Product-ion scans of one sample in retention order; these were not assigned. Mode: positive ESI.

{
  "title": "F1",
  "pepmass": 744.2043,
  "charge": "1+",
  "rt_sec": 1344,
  "data": [[429.088,18],[415.036,63],[359.028,72],[355.070,52],[344.976,21],[341.018,67],[299.061,95],[285.009,17],[281.051,100],[239.095,18],[225.043,33],[221.084,48],[167.055,12],[149.045,70]]
}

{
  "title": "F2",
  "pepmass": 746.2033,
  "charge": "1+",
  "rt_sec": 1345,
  "data": [[417.034,54],[415.036,38],[361.025,46],[359.028,60],[355.070,37],[343.015,40],[341.017,60],[301.058,46],[299.061,92],[283.047,49],[281.050,96],[225.043,44],[221.084,62],[149.045,100]]
}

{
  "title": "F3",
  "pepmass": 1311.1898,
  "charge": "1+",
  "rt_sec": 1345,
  "data": [[1295.457,46],[1293.965,28],[1277.056,30],[1254.110,23],[1252.444,35],[1226.941,41],[1205.249,20],[1189.229,100],[1032.977,22],[980.375,24],[891.580,23],[853.948,29],[826.025,19],[689.760,25]]
}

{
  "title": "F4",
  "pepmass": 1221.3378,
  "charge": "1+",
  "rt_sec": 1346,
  "data": [[1205.134,58],[1204.433,100],[1187.538,59],[1186.906,74],[1173.756,39],[1162.624,39],[1160.298,36],[1064.675,30],[797.703,33],[786.458,35],[703.853,43],[519.308,59],[505.255,41],[503.249,80]]
}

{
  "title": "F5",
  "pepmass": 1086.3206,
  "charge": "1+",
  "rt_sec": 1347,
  "data": [[1071.249,17],[1052.450,35],[1038.524,94],[1037.820,51],[1036.789,25],[577.245,18],[504.274,39],[503.096,46],[445.167,17],[430.187,33],[429.132,46],[356.092,22],[355.113,100],[281.161,17]]
}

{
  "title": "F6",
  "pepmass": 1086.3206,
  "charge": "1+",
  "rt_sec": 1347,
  "data": [[1070.324,17],[1051.395,26],[1037.205,100],[982.264,12],[577.266,14],[503.262,42],[445.105,12],[429.125,43],[371.178,9],[355.092,78],[341.103,12],[299.114,5],[281.062,14],[267.142,8]]
}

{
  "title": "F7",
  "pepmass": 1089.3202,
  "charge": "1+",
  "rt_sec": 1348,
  "data": [[1054.360,47],[1040.361,100],[1039.449,40],[506.130,16],[505.128,22],[504.178,17],[432.210,16],[431.212,15],[430.146,24],[429.187,32],[357.172,24],[356.191,30],[355.077,38],[281.091,20]]
}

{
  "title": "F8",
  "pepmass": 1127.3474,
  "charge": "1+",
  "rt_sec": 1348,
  "data": [[1111.119,26],[1110.207,8],[1085.767,8],[1068.208,18],[1043.511,14],[1040.313,100],[1039.323,35],[998.667,9],[966.267,28],[906.146,10],[883.607,8],[882.073,10],[758.038,10],[744.314,10]]
}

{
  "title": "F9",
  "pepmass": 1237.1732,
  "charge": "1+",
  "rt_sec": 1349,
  "data": [[1221.213,57],[1220.407,19],[1205.260,22],[1203.203,41],[1189.300,100],[1188.546,12],[1131.264,11],[1130.449,6],[1117.648,3],[1115.212,38],[1114.412,11],[1101.026,75],[1027.058,10],[1013.184,7]]
}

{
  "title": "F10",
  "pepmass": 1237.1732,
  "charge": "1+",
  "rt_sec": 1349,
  "data": [[1220.244,54],[1219.564,21],[1204.209,16],[1203.089,4],[1202.159,43],[1188.278,100],[1187.194,8],[1130.104,13],[1114.187,38],[1100.259,51],[1099.153,6],[1026.185,11],[1012.239,5],[938.161,5]]
}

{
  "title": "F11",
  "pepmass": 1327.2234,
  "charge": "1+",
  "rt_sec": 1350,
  "data": [[1293.484,89],[1292.729,27],[1277.437,100],[1276.616,28],[1263.424,23],[1243.058,16],[1221.132,64],[1205.351,29],[1204.600,18],[1203.559,28],[1189.376,70],[1188.470,49],[1115.351,30],[1101.307,62]]
}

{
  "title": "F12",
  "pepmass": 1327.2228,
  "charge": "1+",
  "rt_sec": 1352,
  "data": [[1292.535,34],[1291.905,14],[1276.302,100],[1262.402,13],[1239.003,8],[1221.144,7],[1220.127,26],[1204.225,17],[1202.574,10],[1188.370,44],[1187.508,12],[1174.317,13],[1114.474,26],[1100.321,13]]
}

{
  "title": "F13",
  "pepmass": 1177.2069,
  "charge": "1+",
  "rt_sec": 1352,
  "data": [[1161.238,14],[1160.164,6],[1145.041,14],[1143.198,100],[1142.115,9],[1129.799,3],[1129.166,38],[1128.165,2],[1055.309,12],[1041.099,28],[967.093,15],[953.072,7]]
}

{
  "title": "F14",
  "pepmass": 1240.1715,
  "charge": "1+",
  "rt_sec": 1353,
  "data": [[1223.330,45],[1222.654,36],[1207.304,32],[1205.170,49],[1191.292,100],[1190.581,13],[1133.135,10],[1117.297,36],[1116.486,7],[1115.537,5],[1103.177,39],[1102.179,17],[1101.363,9],[1028.944,10]]
}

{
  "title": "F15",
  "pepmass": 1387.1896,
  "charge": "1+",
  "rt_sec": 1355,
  "data": [[1353.126,47],[1337.369,100],[1336.729,27],[1281.260,30],[1280.364,9],[1265.020,31],[1263.359,13],[1249.250,79],[1248.105,13],[1235.116,11],[1191.326,24],[1175.286,17],[1161.190,11],[1160.480,6]]
}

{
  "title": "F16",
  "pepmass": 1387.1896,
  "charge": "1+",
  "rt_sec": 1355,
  "data": [[1370.214,5],[1369.040,5],[1352.109,41],[1336.043,100],[1279.888,23],[1264.146,20],[1262.234,15],[1247.981,79],[1190.161,22],[1189.258,4],[1174.056,15],[1173.222,4],[1160.285,4],[1159.589,8]]
}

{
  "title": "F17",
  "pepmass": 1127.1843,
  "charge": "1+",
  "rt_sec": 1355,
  "data": [[1127.184,96],[1109.909,13],[1109.048,32],[1068.989,9],[1067.734,6],[1042.044,7],[1039.160,100],[965.145,36],[951.067,19],[899.844,9],[895.469,7],[891.042,8],[831.165,10],[619.186,7]]
}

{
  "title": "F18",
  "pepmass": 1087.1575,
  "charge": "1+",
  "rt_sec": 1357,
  "data": [[1071.863,4],[1071.177,100],[1069.707,3],[1055.265,90],[1054.544,16],[967.272,14],[966.544,5]]
}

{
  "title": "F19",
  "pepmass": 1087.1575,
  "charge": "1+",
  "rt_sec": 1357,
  "data": [[1071.436,3],[1070.174,90],[1068.811,4],[1054.112,100],[966.242,18]]
}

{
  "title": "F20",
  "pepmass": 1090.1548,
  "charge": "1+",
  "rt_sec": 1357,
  "data": [[1073.977,2],[1073.104,100],[1057.155,98],[1056.069,7],[969.133,10],[968.173,3]]
}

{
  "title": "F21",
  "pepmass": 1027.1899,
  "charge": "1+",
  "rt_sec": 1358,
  "data": [[730.919,92],[729.920,31],[728.925,22],[670.955,22],[656.902,27],[596.933,33],[595.935,20],[594.940,19],[536.968,29],[534.969,19],[225.042,26],[221.084,33],[149.045,100],[147.066,22]]
}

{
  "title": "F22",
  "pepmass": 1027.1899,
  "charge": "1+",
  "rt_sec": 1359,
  "data": [[1011.219,14],[1010.469,3],[995.180,100],[993.859,2],[907.147,21],[906.263,4]]
}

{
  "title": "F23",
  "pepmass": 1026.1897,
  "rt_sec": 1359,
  "data": [[1009.183,17],[993.256,100],[992.025,3],[905.178,25],[831.150,3]]
}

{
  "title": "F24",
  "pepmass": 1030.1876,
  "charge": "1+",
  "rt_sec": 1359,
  "data": [[1013.182,17],[997.196,100],[909.229,19],[908.267,4]]
}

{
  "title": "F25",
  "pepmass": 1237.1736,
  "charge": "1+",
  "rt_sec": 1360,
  "data": [[1221.265,88],[1205.288,50],[1204.368,25],[1203.131,78],[1189.401,100],[1177.981,34],[1131.444,28],[1117.190,28],[1115.259,24],[1100.989,35],[1027.071,41],[1025.050,25],[940.534,26],[638.719,32]]
}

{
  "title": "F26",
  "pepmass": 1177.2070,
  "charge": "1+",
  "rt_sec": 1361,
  "data": [[1161.355,30],[1160.698,10],[1145.248,14],[1144.326,5],[1143.339,100],[1142.142,11],[1129.288,36],[1128.621,15],[1071.045,3],[1055.117,21],[1041.215,41],[1039.516,3],[967.273,9],[953.209,5]]
}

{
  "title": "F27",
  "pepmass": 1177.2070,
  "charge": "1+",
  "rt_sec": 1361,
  "data": [[1160.458,38],[1159.774,17],[1144.230,17],[1142.359,100],[1141.727,25],[1128.201,65],[1054.471,14],[1053.706,10],[1040.228,40],[1039.593,14],[966.253,12],[965.303,6],[952.231,14],[951.181,3]]
}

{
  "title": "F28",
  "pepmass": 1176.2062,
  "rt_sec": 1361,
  "data": [[1159.255,35],[1158.081,3],[1143.289,13],[1142.610,3],[1141.301,100],[1140.616,17],[1127.288,52],[1126.566,7],[1069.331,3],[1053.302,18],[1039.194,47],[965.223,12],[951.106,6],[877.210,3]]
}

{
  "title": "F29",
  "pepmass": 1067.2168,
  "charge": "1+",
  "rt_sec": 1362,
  "data": [[1052.503,25],[1033.889,20],[1032.974,24],[1024.917,20],[1009.021,70],[1008.097,40],[983.722,27],[980.018,100],[938.663,23],[937.758,21],[922.813,30],[906.133,24],[891.821,39],[872.547,22]]
}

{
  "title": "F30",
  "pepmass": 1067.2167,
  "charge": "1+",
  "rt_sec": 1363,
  "data": [[1050.149,93],[1048.907,100],[1006.811,32],[979.216,88],[976.022,25],[954.304,25],[937.660,27],[905.372,49],[899.868,23],[891.177,30],[879.825,42],[822.061,23],[723.333,22],[605.470,31]]
}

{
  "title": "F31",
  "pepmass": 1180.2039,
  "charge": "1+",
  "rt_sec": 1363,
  "data": [[1163.283,42],[1162.258,10],[1147.357,13],[1146.715,6],[1145.300,100],[1144.658,26],[1131.277,60],[1130.503,10],[1057.115,18],[1055.394,6],[1043.164,44],[1042.257,7],[969.254,10],[955.141,10]]
}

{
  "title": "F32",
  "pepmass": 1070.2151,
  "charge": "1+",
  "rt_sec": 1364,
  "data": [[1054.896,6],[1054.210,100],[1053.036,23],[1051.949,27],[1026.786,9],[1013.156,8],[1010.923,13],[1009.702,6],[1008.139,7],[985.661,7],[983.084,7],[982.258,23],[966.053,23],[837.679,6]]
}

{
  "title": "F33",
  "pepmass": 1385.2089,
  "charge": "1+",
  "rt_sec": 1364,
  "data": [[1369.059,12],[1351.365,37],[1350.640,25],[1335.172,68],[1279.168,88],[1278.460,19],[1264.006,13],[1263.098,100],[1261.336,48],[1247.060,63],[1189.792,8],[1188.850,34],[1175.256,30],[1173.052,17]]
}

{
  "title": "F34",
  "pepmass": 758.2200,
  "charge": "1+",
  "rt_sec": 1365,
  "data": [[429.088,22],[415.036,69],[359.028,74],[355.070,56],[344.976,21],[341.018,68],[299.061,96],[285.009,16],[281.051,100],[239.095,22],[225.043,36],[221.084,53],[167.055,12],[149.045,73]]
}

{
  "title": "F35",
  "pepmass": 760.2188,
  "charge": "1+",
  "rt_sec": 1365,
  "data": [[417.034,54],[415.036,44],[361.026,44],[359.028,60],[343.015,41],[341.017,55],[301.058,46],[299.061,97],[283.048,44],[282.051,39],[281.050,96],[225.043,44],[221.084,61],[149.045,100]]
}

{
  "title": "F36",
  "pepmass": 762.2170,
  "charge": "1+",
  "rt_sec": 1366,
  "data": [[418.034,31],[417.034,60],[361.026,60],[357.068,41],[343.015,48],[301.059,63],[300.062,43],[299.061,61],[283.048,69],[282.051,41],[281.051,64],[221.084,48],[151.041,38],[149.045,100]]
}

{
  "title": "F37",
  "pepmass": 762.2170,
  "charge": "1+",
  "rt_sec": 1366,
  "data": [[507.122,68],[506.140,98],[505.149,100],[504.171,41],[433.101,28],[432.133,42],[431.137,63],[430.130,29],[301.110,23],[299.057,22],[284.054,31],[283.070,90],[282.077,60],[281.090,70]]
}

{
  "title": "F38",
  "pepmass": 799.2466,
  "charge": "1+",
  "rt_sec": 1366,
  "data": [[680.798,80],[590.497,84],[527.336,82],[501.007,73],[490.111,100],[454.406,75],[378.216,84],[336.909,82],[306.693,90],[216.217,86],[186.137,82],[168.030,89],[123.040,78]]
}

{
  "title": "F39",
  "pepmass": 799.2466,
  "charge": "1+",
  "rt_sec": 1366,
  "data": [[781.746,100],[780.789,81],[764.715,20],[763.682,25],[741.230,40],[739.652,31],[738.595,27],[555.488,18],[547.471,43],[539.447,32],[525.254,17],[439.155,16],[395.196,19],[384.333,16]]
}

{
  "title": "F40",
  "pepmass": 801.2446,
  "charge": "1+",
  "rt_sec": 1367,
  "data": [[783.792,70],[782.624,48],[775.097,66],[742.529,87],[740.293,100],[726.035,45],[683.937,85],[621.603,64],[617.684,60],[604.609,59],[557.425,49],[495.487,78],[422.663,41],[413.328,45]]
}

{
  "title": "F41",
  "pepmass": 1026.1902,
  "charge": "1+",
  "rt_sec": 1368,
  "data": [[1009.112,20],[993.131,100],[991.803,3],[919.190,2],[905.087,29],[831.074,3],[817.119,2]]
}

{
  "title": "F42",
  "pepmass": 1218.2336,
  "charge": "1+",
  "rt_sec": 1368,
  "data": [[1203.222,44],[1201.296,62],[1160.931,63],[1159.400,57],[1155.288,38],[1131.500,62],[1091.863,35],[1063.623,62],[1041.551,32],[999.402,32],[987.195,38],[973.163,100],[764.362,48],[535.222,68]]
}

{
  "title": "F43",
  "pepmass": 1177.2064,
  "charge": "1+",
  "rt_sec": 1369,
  "data": [[1161.211,14],[1145.117,25],[1143.364,100],[1129.326,66],[1128.708,11],[1071.263,7],[1055.361,8],[1054.716,5],[1041.311,57],[1040.646,9],[1039.849,7],[967.272,5],[953.077,18],[817.210,5]]
}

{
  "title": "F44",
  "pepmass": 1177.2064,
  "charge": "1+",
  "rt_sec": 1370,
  "data": [[1160.392,11],[1144.519,14],[1143.865,6],[1142.283,100],[1128.364,34],[1127.722,5],[1070.374,13],[1054.290,12],[1053.393,6],[1040.304,52],[1039.423,8],[966.406,8],[965.689,7],[952.225,14]]
}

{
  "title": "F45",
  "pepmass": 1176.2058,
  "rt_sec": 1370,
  "data": [[1159.475,11],[1158.790,5],[1143.519,10],[1142.434,8],[1141.299,100],[1140.641,20],[1127.182,73],[1069.324,9],[1053.266,13],[1052.474,4],[1039.241,76],[965.261,21],[951.095,16],[905.380,5]]
}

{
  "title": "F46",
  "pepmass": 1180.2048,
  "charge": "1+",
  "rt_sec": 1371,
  "data": [[1163.273,16],[1162.336,4],[1147.177,19],[1145.215,100],[1143.913,12],[1131.299,33],[1130.527,10],[1073.186,19],[1071.916,5],[1057.283,18],[1043.233,32],[1042.186,9],[1041.229,6],[953.230,4]]
}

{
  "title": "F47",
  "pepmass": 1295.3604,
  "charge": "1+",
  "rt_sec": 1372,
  "data": [[1261.273,100],[1260.123,27],[1249.039,9],[579.284,7],[504.199,13],[503.226,17],[446.197,7],[431.168,8],[430.196,14],[429.121,27],[356.179,8],[355.135,19],[282.976,6],[281.156,15]]
}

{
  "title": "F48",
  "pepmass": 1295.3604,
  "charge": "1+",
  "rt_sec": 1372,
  "data": [[1277.079,17],[1260.449,100],[1259.668,36],[504.242,19],[503.242,27],[446.251,10],[445.076,13],[430.214,14],[429.254,35],[371.203,22],[356.096,15],[355.245,32],[282.138,7],[281.052,17]]
}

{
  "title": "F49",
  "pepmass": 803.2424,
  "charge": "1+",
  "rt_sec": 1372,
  "data": [[787.025,45],[785.695,81],[743.782,36],[743.009,39],[742.078,51],[715.925,100],[715.034,88],[685.096,48],[657.665,45],[647.478,33],[503.373,40],[501.292,41],[460.965,49],[401.074,42]]
}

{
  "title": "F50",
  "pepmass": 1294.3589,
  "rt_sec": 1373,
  "data": [[1259.295,100],[1258.194,44],[1256.578,9],[1243.438,13],[1239.720,5],[1021.218,5],[503.165,31],[445.426,7],[429.090,39],[371.184,19],[355.146,30],[341.041,17],[298.990,9],[281.006,8]]
}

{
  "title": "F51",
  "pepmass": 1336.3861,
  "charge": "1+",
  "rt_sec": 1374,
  "data": [[1293.752,18],[1288.891,36],[1286.396,22],[1249.218,100],[1248.295,28],[1247.145,40],[1179.205,29],[1175.276,20],[1160.073,23],[1076.229,26],[1044.917,24],[1041.168,17],[847.551,24],[566.673,20]]
}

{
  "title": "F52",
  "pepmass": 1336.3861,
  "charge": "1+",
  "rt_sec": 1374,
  "data": [[1319.068,7],[1318.360,27],[1251.971,21],[1248.730,11],[1248.070,100],[1174.151,19],[1173.120,15],[1163.967,12],[1162.708,10],[1122.779,8],[1121.063,6],[1114.222,18],[1060.216,9],[492.488,25]]
}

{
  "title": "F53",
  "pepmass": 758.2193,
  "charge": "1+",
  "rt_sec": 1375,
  "data": [[429.088,22],[415.036,71],[359.028,73],[355.069,55],[344.976,21],[341.017,71],[299.061,96],[285.009,16],[281.050,100],[239.094,21],[225.043,37],[221.084,52],[167.055,14],[149.045,78]]
}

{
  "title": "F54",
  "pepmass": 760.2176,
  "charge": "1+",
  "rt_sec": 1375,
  "data": [[417.034,49],[415.036,36],[361.025,45],[359.028,57],[355.069,43],[343.015,35],[341.017,47],[301.058,45],[299.061,90],[283.047,47],[281.050,93],[225.043,38],[221.084,54],[149.045,100]]
}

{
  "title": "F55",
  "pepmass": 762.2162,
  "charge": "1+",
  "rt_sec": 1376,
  "data": [[507.153,100],[506.153,60],[505.171,98],[504.202,25],[433.110,37],[432.135,40],[431.111,54],[343.043,22],[301.124,23],[285.125,23],[284.133,26],[283.081,82],[282.068,37],[281.082,57]]
}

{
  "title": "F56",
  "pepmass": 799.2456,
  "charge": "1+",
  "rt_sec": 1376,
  "data": [[781.869,52],[780.859,100],[765.610,18],[763.806,20],[741.715,29],[739.639,39],[725.569,25],[661.727,17],[585.565,40],[575.438,19],[547.287,29],[524.531,24],[479.427,21],[439.259,17]]
}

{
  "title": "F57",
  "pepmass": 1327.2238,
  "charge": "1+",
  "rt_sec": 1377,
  "data": [[1293.307,37],[1292.567,31],[1277.303,96],[1276.651,9],[1221.064,41],[1205.159,23],[1204.249,11],[1203.175,41],[1188.913,100],[1175.116,10],[1115.269,20],[1114.651,14],[1101.155,38],[1018.648,8]]
}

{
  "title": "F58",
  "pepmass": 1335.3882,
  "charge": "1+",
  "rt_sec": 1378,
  "data": [[1318.196,31],[1317.240,34],[1300.487,13],[1299.294,9],[1289.886,26],[1284.488,11],[1272.207,11],[1247.251,100],[1246.604,24],[1235.438,10],[1173.338,31],[1159.201,56],[1113.306,28],[1084.859,21]]
}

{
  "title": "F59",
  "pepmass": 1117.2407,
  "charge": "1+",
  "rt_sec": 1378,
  "data": [[1101.432,19],[1100.767,9],[1099.738,5],[1085.203,15],[1083.296,17],[1069.245,43],[1011.227,75],[1010.171,18],[995.792,5],[995.121,100],[993.677,12],[981.365,21],[907.284,18],[906.235,5]]
}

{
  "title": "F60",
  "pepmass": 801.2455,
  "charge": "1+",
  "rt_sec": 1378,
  "data": [[784.961,33],[783.807,94],[782.806,100],[765.765,29],[755.881,28],[742.843,24],[741.951,27],[741.226,42],[703.888,22],[687.259,22],[671.349,42],[615.595,24],[554.893,30],[297.259,31]]
}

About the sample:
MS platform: LTQ Velos ETD
Run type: blank
Method: LC-MS/MS lipidomics positive mode
Data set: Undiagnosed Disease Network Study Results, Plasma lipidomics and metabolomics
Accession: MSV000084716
